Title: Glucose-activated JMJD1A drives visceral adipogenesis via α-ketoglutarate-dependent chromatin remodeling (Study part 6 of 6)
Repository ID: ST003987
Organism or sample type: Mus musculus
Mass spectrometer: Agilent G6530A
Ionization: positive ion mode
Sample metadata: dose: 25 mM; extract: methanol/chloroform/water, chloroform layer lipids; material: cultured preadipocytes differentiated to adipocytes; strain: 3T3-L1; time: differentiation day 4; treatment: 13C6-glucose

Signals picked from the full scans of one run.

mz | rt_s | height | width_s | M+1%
255.232 | 1125 | 5.5e2 | 50 | -
336.325 | 1125 | 2.4e2 | 15 | -
437.345 | 1125 | 2.4e2 | 18 | -
207.158 | 1126 | 3.6e2 | 5 | -
128.106 | 1126 | 2.3e2 | 8 | -
283.264 | 1127 | 3.5e2 | 31 | -
127.082 | 1127 | 2.5e2 | 10 | -
207.162 | 1127 | 3.8e2 | 11 | -
127.110 | 1127 | 3.0e2 | 7 | -
111.086 | 1128 | 4.2e2 | 6 | -
733.795 | 1128 | 3.0e2 | 7 | -
110.058 | 1129 | 2.9e2 | 10 | -
115.076 | 1129 | 2.6e2 | 4 | -
225.146 | 1129 | 2.4e2 | 5 | -
134.068 | 1129 | 2.3e2 | 5 | -
219.175 | 1130 | 3.2e2 | 34 | -
226.199 | 1130 | 3.0e2 | 9 | -
125.071 | 1130 | 2.5e2 | 3 | -
434.251 | 1130 | 2.3e2 | 17 | -
113.060 | 1131 | 2.7e2 | 7 | -
174.130 | 1131 | 6.1e2 | 4 | -
100.112 | 1131 | 5.6e2 | 36 | -
732.797 | 1131 | 3.5e2 | 5 | -
133.087 | 1131 | 3.4e2 | 28 | -
114.092 | 1131 | 3.3e2 | 29 | -
202.146 | 1131 | 3.0e2 | 29 | -
227.200 | 1131 | 2.8e2 | 19 | -
253.211 | 1132 | 3.0e2 | 13 | -
213.185 | 1132 | 2.2e2 | 7 | -
141.118 | 1133 | 2.6e2 | 9 | -
241.171 | 1133 | 4.3e2 | 2 | -
237.183 | 1133 | 3.8e2 | 12 | -
167.107 | 1133 | 2.5e2 | 9 | -
109.101 | 1134 | 4.0e2 | 11 | -
281.213 | 1134 | 2.4e2 | 7 | -
285.295 | 1134 | 2.4e2 | 10 | -
425.263 | 1134 | 2.2e2 | 5 | -
188.129 | 1135 | 5.3e2 | 38 | -
426.367 | 1135 | 4.4e2 | 71 | -
281.245 | 1135 | 2.3e2 | 6 | -
203.125 | 1135 | 3.2e2 | 17 | -
435.321 | 1135 | 3.0e2 | 11 | -
139.116 | 1135 | 2.9e2 | 7 | -
183.088 | 1135 | 2.6e2 | 10 | -
241.177 | 1136 | 3.9e2 | 9 | -
105.035 | 1136 | 2.2e2 | 9 | -
114.108 | 1137 | 4.6e2 | 19 | -
207.157 | 1137 | 3.1e2 | 7 | -
127.114 | 1137 | 2.9e2 | 11 | -
144.101 | 1137 | 2.3e2 | 6 | -
367.373 | 1137 | 2.2e2 | 26 | -
281.210 | 1137 | 4.0e2 | 6 | -
112.039 | 1137 | 2.6e2 | 10 | -
104.072 | 1137 | 2.2e2 | 26 | -
121.101 | 1138 | 2.3e2 | 7 | -
105.067 | 1139 | 5.5e2 | 48 | -
269.212 | 1139 | 5.2e2 | 20 | -
185.118 | 1139 | 4.0e2 | 7 | -
111.091 | 1139 | 4.0e2 | 17 | -
226.195 | 1139 | 3.6e2 | 11 | -
124.096 | 1139 | 3.0e2 | 4 | -
109.073 | 1140 | 3.0e2 | 24 | -
136.110 | 1140 | 2.6e2 | 7 | -
127.082 | 1140 | 3.7e2 | 7 | -
155.109 | 1140 | 2.9e2 | 19 | -
401.289 | 1141 | 6.1e2 | 31 | -
168.124 | 1141 | 2.4e2 | 13 | -
112.075 | 1142 | 3.1e2 | 9 | -
311.311 | 1142 | 4.9e2 | 45 | -
203.127 | 1142 | 3.1e2 | 9 | -
144.101 | 1142 | 2.3e2 | 4 | -
280.164 | 1144 | 3.9e2 | 6 | -
297.244 | 1144 | 2.4e2 | 11 | -
145.097 | 1144 | 2.4e2 | 17 | -
149.059 | 1144 | 2.3e2 | 9 | -
133.087 | 1145 | 3.2e2 | 19 | -
185.155 | 1146 | 2.5e2 | 10 | -
205.143 | 1146 | 2.5e2 | 13 | -
283.268 | 1146 | 2.2e2 | 5 | -
261.149 | 1146 | 4.6e2 | 27 | -
365.357 | 1146 | 4.1e2 | 5 | -
448.281 | 1146 | 2.7e2 | 8 | -
125.069 | 1146 | 2.3e2 | 7 | -
224.129 | 1147 | 4.1e2 | 17 | -
183.091 | 1147 | 3.4e2 | 5 | -
199.134 | 1147 | 2.6e2 | 5 | -
226.198 | 1148 | 3.5e2 | 16 | -
111.115 | 1148 | 2.4e2 | 8 | -
339.341 | 1148 | 5.7e2 | 5 | -
424.263 | 1148 | 4.4e2 | 29 | -
248.164 | 1148 | 3.5e2 | 8 | -
282.280 | 1148 | 3.1e2 | 17 | -
117.094 | 1148 | 2.4e2 | 3 | -
249.205 | 1149 | 3.1e2 | 4 | -
123.048 | 1150 | 2.3e2 | 14 | -
934.873 | 1150 | 2.2e2 | 14 | -
365.359 | 1150 | 4.6e2 | 39 | -
227.200 | 1150 | 2.4e2 | 8 | -
285.294 | 1152 | 2.7e2 | 6 | -
388.269 | 1152 | 3.6e2 | 21 | -
